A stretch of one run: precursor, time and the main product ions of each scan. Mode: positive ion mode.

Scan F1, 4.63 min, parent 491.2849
86.1027; 1.9
120.0851; 1.8
126.0274; 2.0
135.1219; 2.0
145.1062; 2.6
149.0994; 2.2
173.1001; 1.7
209.1370; 3.5
229.1593; 1.5
233.1685; 5.3
247.0872; 1.6
261.1655; 2.3
287.1643; 2.0
333.1750; 2.5
333.2193; 1.5
351.1861; 8.1
366.2160; 1.7
369.1977; 8.3
387.2066; 2.3
419.2041; 2.2
419.2653; 73.8
420.2677; 19.7
421.2719; 2.7
454.2822; 2.3
489.2477; 2.7
489.2888; 1.9
491.2846; 100.0

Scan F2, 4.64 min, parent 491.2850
86.1024; 1.6
120.0858; 2.9
135.1219; 1.5
233.1694; 2.7
261.1648; 2.6
304.1898; 1.5
351.1850; 5.5
352.1891; 1.6
361.2207; 2.3
367.1297; 1.9
367.1758; 1.8
368.1329; 1.5
369.1965; 5.2
419.2636; 75.1
420.2668; 15.3
421.2693; 2.7
489.2530; 1.7
489.3233; 1.9
491.2845; 100.0

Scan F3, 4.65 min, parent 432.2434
93.0749; 5.1
95.0903; 6.9
107.0902; 7.2
109.1065; 9.1
119.0911; 5.8
121.1065; 8.3
123.1231; 5.0
125.1028; 7.1
133.1069; 4.6
137.0639; 6.9
143.0930; 5.7
145.1073; 5.1
146.0301; 7.7
151.1180; 4.8
160.0452; 7.1
162.1172; 9.2
165.0954; 10.2
166.0990; 8.0
188.0393; 5.1
222.0995; 5.3
228.0517; 100.0
229.0586; 98.0
230.0636; 17.2
240.1091; 18.4
258.1181; 10.5
275.2100; 5.4
291.1963; 5.5
293.2157; 20.2
304.1253; 14.1
368.2256; 8.9
397.3103; 5.1
414.2352; 16.1
415.2396; 7.3
417.0923; 7.1
430.1864; 4.6
432.2439; 19.7

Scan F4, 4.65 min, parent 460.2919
84.0506; 32.3
84.0859; 6.2
102.0599; 16.4
107.0914; 5.3
109.0697; 5.0
109.1072; 6.0
116.0755; 9.6
119.0907; 7.0
120.0870; 10.5
126.0296; 6.6
130.0552; 100.0
131.0582; 12.3
132.1073; 8.3
133.1061; 10.9
135.1220; 6.5
137.0649; 8.0
144.1066; 31.2
145.1081; 7.3
147.1230; 7.6
148.0652; 73.2
149.1026; 5.7
159.1208; 5.3
161.1384; 6.8
167.0720; 6.8
171.1210; 6.4
177.0601; 8.9
258.0943; 6.2
270.1750; 5.0
277.2203; 18.3
295.2308; 6.2
331.1693; 5.4
331.2127; 13.6
389.2162; 91.4
390.2235; 18.8
403.2356; 14.5
458.3535; 8.1

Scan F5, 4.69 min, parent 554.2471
107.0917; 1.4
116.0758; 1.9
133.0707; 1.4
137.0641; 3.3
144.1071; 3.0
148.0092; 23.1
177.0576; 3.1
180.1042; 1.6
181.1017; 1.4
227.1061; 8.0
267.1754; 1.8
288.1978; 3.0
301.1044; 1.4
362.1473; 2.2
372.2177; 2.7
373.2024; 8.3
374.2102; 1.4
380.1547; 3.2
396.1833; 4.8
398.1726; 1.4
428.2089; 3.2
432.2748; 2.1
453.2998; 5.0
454.3011; 2.0
455.3165; 3.7
498.2133; 7.1
500.2165; 1.7
518.2274; 2.2
536.2386; 8.2
537.2411; 3.6
538.2416; 1.7
551.2670; 2.4
551.3627; 5.0
552.3179; 1.7
552.3953; 2.5
554.2473; 100.0

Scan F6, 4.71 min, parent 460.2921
84.0508; 15.7
86.1027; 37.7
91.0625; 4.6
93.0766; 10.8
102.0603; 14.1
107.0907; 11.0
120.0853; 4.5
121.1079; 5.4
130.0550; 55.2
131.0589; 5.9
131.0904; 4.8
132.1069; 100.0
133.1076; 21.7
135.0856; 5.9
135.1212; 32.5
137.0635; 4.8
148.0658; 47.5
149.0676; 6.2
149.1373; 31.8
151.1167; 6.5
151.1538; 5.5
159.1219; 19.4
177.1320; 39.1
178.1363; 4.7
195.1443; 11.6
228.0514; 17.1
256.0468; 6.3
262.2198; 14.9
263.2244; 4.8
270.1713; 4.5
280.2304; 8.2
308.2243; 45.9
309.2292; 10.4
315.0840; 4.8
326.2366; 36.0
389.2162; 16.4

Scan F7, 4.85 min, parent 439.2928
85.0348; 16.4
103.0805; 24.1
117.0957; 7.3
123.0493; 38.1
131.0754; 100.0
133.0646; 4.3
133.1076; 5.8
135.1217; 6.0
137.0638; 22.0
144.0490; 8.2
144.1056; 4.4
147.1224; 6.2
159.1221; 5.0
163.0803; 8.9
177.0590; 12.6
179.0390; 5.0
179.0815; 4.5
185.1359; 4.4
187.0441; 4.4
189.1306; 5.7
206.1244; 5.0
231.1176; 8.1
249.1893; 11.9
277.1839; 22.1
278.1855; 6.8
308.0670; 6.3
325.1038; 5.5
329.1823; 4.3
335.2238; 4.4
351.0885; 9.8
353.2321; 5.3
369.2001; 4.3
379.2186; 4.9
437.2155; 7.4
437.2634; 8.3
439.2921; 14.6

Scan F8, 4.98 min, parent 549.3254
105.0732; 1.1
107.0883; 1.0
120.0852; 1.3
132.1061; 1.2
135.1230; 1.8
137.0640; 1.8
145.0336; 2.0
145.1059; 1.1
149.1344; 1.0
159.1259; 1.3
177.0602; 3.3
184.0801; 1.2
253.1992; 1.2
255.2139; 1.0
295.2265; 1.2
371.2197; 1.3
375.2054; 1.1
381.3184; 2.9
382.3182; 1.2
397.3134; 1.2
399.3315; 1.6
430.3068; 2.7
444.3227; 1.2
455.3164; 4.3
463.2094; 1.1
477.3045; 30.1
478.3092; 7.9
479.3069; 1.0
491.3235; 1.3
531.3293; 1.5
546.2460; 1.3
546.3102; 3.2
546.3344; 2.7
547.2419; 1.2
547.3586; 23.5
549.3265; 100.0

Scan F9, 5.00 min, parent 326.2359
69.0790; 6.1
79.0608; 15.8
81.0770; 13.0
83.0554; 13.3
86.1023; 100.0
91.0605; 16.8
93.0759; 36.3
95.0538; 6.0
95.0903; 11.0
97.0713; 10.6
105.0754; 20.3
107.0918; 34.9
109.0706; 5.3
117.0732; 16.4
119.0900; 8.6
121.1067; 19.0
123.0873; 11.7
131.0909; 27.9
132.1070; 66.8
133.0792; 5.6
133.1064; 76.3
134.1093; 6.2
135.0852; 15.9
135.1210; 45.8
136.1232; 6.7
149.1376; 50.4
150.1397; 5.2
151.1161; 23.5
152.1189; 6.1
153.1297; 11.8
159.1219; 31.5
177.1312; 39.1
195.1422; 10.2
225.1350; 16.8
262.2242; 5.8
324.2381; 6.3

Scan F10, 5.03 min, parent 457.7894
109.1073; 6.3
117.0765; 3.1
119.0915; 3.7
131.0737; 5.8
133.1056; 5.0
135.1197; 3.2
145.1055; 3.6
147.1200; 3.8
149.1014; 13.2
159.1205; 3.9
161.1369; 7.4
187.1517; 3.7
197.1381; 3.6
199.1526; 3.6
228.0497; 4.1
229.0792; 10.1
247.0880; 13.4
256.0477; 3.6
327.1187; 3.1
333.1782; 6.1
335.1949; 5.6
351.1880; 14.4
352.1948; 3.4
353.2030; 9.9
355.2645; 9.3
369.1961; 8.1
371.2144; 10.1
387.2368; 14.8
389.2023; 4.5
389.2531; 100.0
390.2542; 5.4
431.2688; 4.9
433.1534; 3.6
447.2435; 9.3
455.2253; 3.6
455.2657; 3.2

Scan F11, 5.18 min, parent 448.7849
93.0760; 2.4
95.0910; 4.3
105.0752; 3.0
109.1076; 2.7
119.0914; 2.4
121.1060; 2.8
133.1060; 4.7
135.1203; 4.8
140.1146; 2.4
145.1054; 3.9
147.1223; 6.7
149.1389; 3.2
159.1220; 11.5
160.1253; 2.4
161.1373; 5.8
173.1364; 4.7
175.1521; 2.5
195.1439; 4.3
213.1690; 4.3
253.1979; 2.9
337.2573; 5.0
355.2666; 20.6
356.2701; 6.5
373.2749; 5.2
410.2635; 3.2
411.2258; 5.7
419.2674; 2.3
428.2722; 2.8
429.2331; 28.5
430.2373; 8.1
437.2769; 4.0
437.7768; 2.4
445.2303; 4.1
446.2816; 8.9
446.7827; 4.7
447.2445; 100.0

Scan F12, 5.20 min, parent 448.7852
95.0912; 5.8
105.0772; 5.1
109.1075; 3.4
121.1044; 3.9
124.0817; 10.0
133.1063; 6.2
135.1216; 6.2
138.0959; 5.0
139.1001; 4.3
140.1125; 8.6
145.1053; 6.5
147.1228; 4.2
149.1365; 4.5
159.1214; 13.2
161.1368; 4.2
173.1341; 3.3
177.1308; 4.2
181.1245; 3.4
187.1549; 3.7
195.1415; 4.2
207.1432; 3.3
213.1687; 6.5
253.1939; 7.5
337.2572; 6.5
355.2662; 27.9
356.2689; 7.5
373.2740; 6.0
410.2656; 3.9
411.2222; 6.9
419.2659; 3.2
429.2339; 30.7
430.2381; 11.0
437.2714; 3.5
445.2309; 4.2
446.2733; 11.7
447.2437; 100.0

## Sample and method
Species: Mus musculus
MS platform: impact
Time: day 24 post-infection
Treatment: uninfected control
Latitude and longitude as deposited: 32.84 N, 117.26 W
Health: healthy
Extract: 50% methanol
Method: LC-MS C18 positive ESI, maXis Impact
Material: feces
Infection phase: post
Tags: Chagas, fecal, Trypanosoma cruzi
